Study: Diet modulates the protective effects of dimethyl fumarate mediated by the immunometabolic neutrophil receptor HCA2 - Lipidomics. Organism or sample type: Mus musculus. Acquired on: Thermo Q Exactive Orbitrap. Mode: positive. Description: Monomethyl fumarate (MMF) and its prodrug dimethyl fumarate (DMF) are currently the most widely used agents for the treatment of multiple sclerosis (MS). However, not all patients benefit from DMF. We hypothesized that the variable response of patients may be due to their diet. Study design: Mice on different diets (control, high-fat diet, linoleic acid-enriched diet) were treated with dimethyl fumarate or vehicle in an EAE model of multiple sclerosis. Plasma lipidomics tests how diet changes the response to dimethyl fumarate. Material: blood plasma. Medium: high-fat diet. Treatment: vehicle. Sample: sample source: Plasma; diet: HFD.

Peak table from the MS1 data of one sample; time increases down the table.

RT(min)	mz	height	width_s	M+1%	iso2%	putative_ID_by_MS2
14.82	835.664	1.6e8	17	53	14	C47H93N2NaO6P+
14.82	824.651	3.6e7	17	53	21	PC O-40:4, C48H90NO7P [M+H]+
14.82	1648.340	2.7e7	15	107	56
14.82	903.652	1.2e7	20	53	16
14.86	1484.918	2.7e7	14	81	40
14.86	1501.944	1.2e7	14	85	41
14.86	1506.899	1.1e7	14	83	36
14.86	876.682	1.1e7	17	50	16	PC O-44:6, C52H94NO7P [M+H]+
14.97	772.273	1.6e7	12	70	56
15.01	816.647	1.4e7	27	56	16	PC 38:1, C46H90NO8P [M+H]+
15.06	790.632	4.2e7	18	48	14	PC 36:0, C44H88NO8P [M+H]+
15.12	787.670	2.4e8	15	50	14
15.12	809.650	7.1e7	15	51	13
15.12	782.607	1.5e7	15	51	13
15.17	800.653	1.4e7	18	52	13
15.22	832.664	2.1e7	13	53	15
15.44	806.649	2.1e7	12	52	14
15.54	813.686	5.0e7	16	52	22	C47H93N2O6P [M+H]+
15.54	835.667	1.4e7	16	52	19	C47H93N2NaO6P+
15.62	647.460	2.9e7	10	47	12
16.03	801.685	9.1e7	15	52	14
16.03	823.666	2.6e7	14	51	14
16.12	846.293	1.3e7	10	84	71
16.50	670.611	1.6e7	12	46	11
16.72	644.594	1.1e7	12	44	10
16.75	815.699	2.6e8	13	53	15	C47H96N2O6P+
16.75	837.680	8.4e7	13	53	14
16.75	905.668	1.2e7	15	53	16
16.91	834.678	2.4e7	9	51	16
17.96	672.626	3.5e7	10	48	11
17.96	632.633	1.9e7	8	47	11
18.08	788.676	1.0e7	10	54	16	TG 46:4, C49H86O6 [M+NH4]+
18.08	793.631	1.0e7	11	53	16	C49H86O6 [M+Na]+
18.39	817.609	4.4e7	10	61	18
18.39	812.654	2.7e7	9	61	17
18.39	795.628	2.1e7	9	61	19
18.88	790.691	1.7e7	11	53	15	TG 46:3, C49H88O6 [M+NH4]+
18.88	795.646	1.5e7	11	53	15	C49H88O6 [M+Na]+
18.88	942.753	1.3e7	18	65	22
18.97	816.706	1.9e8	11	57	18
18.97	821.661	1.1e8	11	56	16
18.97	519.440	1.4e7	11	34	7
18.97	1620.333	1.3e7	8	114	63
18.97	599.502	1.0e7	11	43	-
19.14	918.753	9.8e7	16	67	23
19.14	968.768	6.9e7	10	67	24
19.14	923.708	4.9e7	16	65	23
19.14	973.723	3.6e7	10	67	25	C63H98O6 [M+Na]+
19.25	892.738	1.8e7	15	63	-	TG 54:8, C57H94O6 [M+NH4]+
19.27	897.693	1.1e7	10	62	-	C57H94NaO6+
19.39	842.721	1.8e7	34	57	-	TG 50:5, C53H92O6 [M+NH4]+
19.42	944.768	1.4e9	10	67	24
19.42	949.722	2.4e8	13	67	25
19.42	994.782	3.8e7	10	79	-	C65H104NO6+
19.42	1876.456	3.0e7	10	128	100
19.42	623.501	2.9e7	10	46	10	C41H67O4+
19.42	965.695	1.7e7	15	69	32
19.42	1871.500	1.6e7	10	127	89
19.42	927.742	1.4e7	10	61	25
19.51	868.737	9.8e7	13	61	-
19.51	873.692	3.1e7	13	59	18
19.56	899.708	8.2e7	10	64	21
19.60	894.753	2.5e8	18	64	-
19.63	823.676	6.2e7	13	54	16
19.63	1726.409	1.6e7	13	125	-
19.63	521.455	1.5e7	13	39	5
19.67	920.768	1.2e9	13	66	22
19.67	970.783	5.4e8	10	71	26	TG 60:11, C63H100O6 [M+NH4]+
19.67	818.721	3.4e8	13	58	18
19.67	925.723	1.7e8	16	64	22
19.67	792.706	1.0e8	10	58	16
19.67	975.738	7.3e7	10	68	23
19.67	797.661	2.2e7	13	55	13
19.67	903.742	1.8e7	10	-	-
19.67	519.439	1.8e7	10	38	-
19.67	1828.455	1.5e7	13	131	-
19.67	1879.475	1.1e7	10	80	-
19.77	844.737	3.8e8	11	60	17	TG 50:4, C53H94O6 [M+NH4]+
19.77	849.692	7.4e7	11	56	19
19.77	547.471	2.5e7	11	39	-
19.77	1702.408	1.2e7	14	109	66
19.77	827.711	1.1e7	11	44	-
19.77	1778.437	1.0e7	11	-	-
19.81	870.753	6.4e8	11	61	20
19.81	875.708	1.0e8	11	66	20
19.81	573.486	3.5e7	14	41	-
19.81	1728.421	1.7e7	18	120	59
19.81	853.728	1.3e7	11	64	-
19.86	1754.439	1.8e7	17	134	79
19.86	1749.485	1.5e7	14	119	66
19.91	896.769	3.3e9	11	64	21	TG 54:6, C57H98O6 [M+NH4]+
19.91	901.723	2.6e8	13	66	21
19.91	599.502	2.3e8	14	45	-
19.91	879.743	7.4e7	11	66	23
19.91	1780.457	7.1e7	11	122	78
19.91	1775.503	6.3e7	11	137	81
19.91	996.799	5.9e7	13	72	-	C65H106NO6+
19.91	908.767	1.3e7	22	61	-	TG 55:7, C58H98O6 [M+NH4]+
19.91	917.696	1.2e7	13	56	27
19.91	897.698	1.1e7	13	-	-
19.91	938.792	1.1e7	13	60	-
19.95	1825.517	1.7e7	16	151	-
19.99	946.784	1.2e9	11	67	-
19.99	951.738	1.2e8	13	69	27
19.99	625.518	2.5e7	24	44	12
19.99	1830.472	2.2e7	13	135	-
19.99	1805.460	1.1e7	25	-	-
20.08	998.815	1.1e8	14	74	28	TG 62:11, C65H104O6 [M+NH4]+
20.08	858.753	5.7e7	14	61	20	TG 51:4, C54H96O6 [M+NH4]+
20.08	884.769	4.7e7	14	59	19
20.08	1003.770	1.6e7	11	70	-
20.08	863.709	1.1e7	11	71	-	C54H96O6 [M+Na]+
20.18	972.800	4.1e8	14	69	-	C63H106NO6+
20.18	927.739	1.9e8	14	65	21
20.18	905.759	3.6e7	11	67	23
20.18	1801.519	3.5e7	11	123	87
20.18	1806.472	3.3e7	11	126	86
20.18	1827.534	3.3e7	11	117	73
20.18	1832.487	3.1e7	11	131	87
20.18	977.754	3.1e7	24	63	30
20.22	922.785	2.4e9	14	66	23	TG 56:7, C59H100O6 [M+NH4]+
20.22	794.722	6.2e7	11	58	-
20.22	623.502	3.0e7	11	46	-
20.22	521.455	1.6e7	11	32	-	C33H62O5 [M+H-H2O]+
20.22	768.707	1.1e7	16	59	-
20.22	1725.489	1.0e7	11	137	-
20.27	846.754	9.6e8	8	59	18
20.27	820.738	1.9e8	14	56	17	TG 48:2, C51H94O6 [M+NH4]+
20.27	851.709	8.0e7	11	56	18	C53H96NaO6+
20.27	549.487	4.2e7	14	37	-	C35H66O5 [M+H-H2O]+
20.27	547.471	3.7e7	11	37	-
20.27	1706.441	2.3e7	11	108	59
20.27	1024.831	2.2e7	14	76	-
20.27	1751.504	2.2e7	11	113	-
20.27	1783.473	2.1e7	11	-	-
20.27	825.693	2.1e7	14	46	12
20.27	1680.425	1.6e7	11	-	-
20.27	1676.475	1.4e7	8	-	-
20.31	573.487	5.3e7	11	43	-
20.31	954.757	2.1e7	33	-	-
20.31	1701.489	2.0e7	11	136	77
20.31	1809.490	1.8e7	21	-	-
20.31	1777.517	1.7e7	19	118	-
20.36	898.785	5.0e9	13	63	21
20.36	948.800	5.1e8	19	70	-
20.36	601.518	3.0e8	13	41	-
20.36	1753.520	1.5e8	13	121	77
20.36	1779.535	1.1e8	13	128	77
20.36	881.759	9.4e7	13	56	18
20.36	1727.505	6.3e7	13	135	79
20.36	1732.457	3.1e7	19	116	77
20.36	1804.540	2.7e7	13	-	-
20.36	1830.555	1.9e7	13	-	-
20.40	872.770	3.2e9	16	62	19
20.40	599.503	2.5e8	13	42	-
20.40	575.503	2.1e8	16	40	-	C37H67O4+
20.40	903.739	1.9e8	21	62	-
20.40	877.725	1.3e8	21	60	-
20.40	855.744	6.6e7	13	63	18	C55H98O6 [M+H]+
20.40	1758.474	6.2e7	16	123	83
20.40	1784.488	5.0e7	16	118	71
20.40	898.879	2.0e7	13	-	-
20.40	899.716	1.6e7	10	-	-
20.44	974.813	1.3e8	27	71	-	C63H108NO6+
20.48	910.784	1.8e7	21	63	-	TG 55:6, C58H100O6 [M+NH4]+
20.48	936.800	1.4e7	22	66	-	C60H106NO6+
20.53	860.770	1.1e8	14	58	18	TG 51:3, C54H98O6 [M+NH4]+
20.53	1000.831	1.0e8	11	74	27	TG 62:10, C65H106O6 [M+NH4]+
20.53	865.726	1.1e7	8	-	-
20.58	924.801	1.9e9	14	66	-	TG 56:6, C59H102O6 [M+NH4]+
20.58	950.815	5.7e8	19	65	-
20.58	929.755	1.5e8	14	65	-	C59H102NaO6+
20.58	886.786	1.0e8	11	58	20	TG 53:4, C56H100O6 [M+NH4]+
20.58	955.770	5.4e7	14	73	-
20.58	1805.548	3.0e7	24	136	86
20.58	1810.503	2.7e7	19	138	84
20.58	1831.565	2.7e7	11	135	82
20.58	1836.518	2.4e7	11	126	74
20.58	928.813	1.9e7	11	-	-
20.58	651.534	1.0e7	19	53	-
20.62	976.831	2.0e8	13	67	24
20.62	625.518	3.4e7	14	50	-
20.62	912.800	2.5e7	13	64	-	TG 55:5, C58H102O6 [M+NH4]+
20.62	1026.847	2.1e7	17	75	-
20.62	981.786	1.5e7	11	63	-	C63H106NaO6+
20.67	829.798	1.5e9	8	56	16
20.67	570.547	2.7e8	8	36	8
20.67	834.753	1.0e8	10	55	14
20.67	822.755	9.4e7	11	56	17	TG 48:1, C51H96O6 [M+NH4]+
20.67	828.793	9.0e7	8	-	-
20.67	523.472	8.2e7	13	37	-	C33H64O5 [M+H-H2O]+
20.67	549.487	4.3e7	8	42	-
20.67	853.725	3.3e7	22	61	-
20.67	1660.535	2.4e7	8	-	-
20.67	569.540	2.1e7	8	-	-
20.67	1717.516	2.1e7	13	94	44
20.67	1741.519	1.6e7	10	-	-
20.67	1756.542	1.4e7	13	-	-
20.72	1712.569	4.6e7	11	107	66
20.72	1686.551	4.4e7	11	121	74
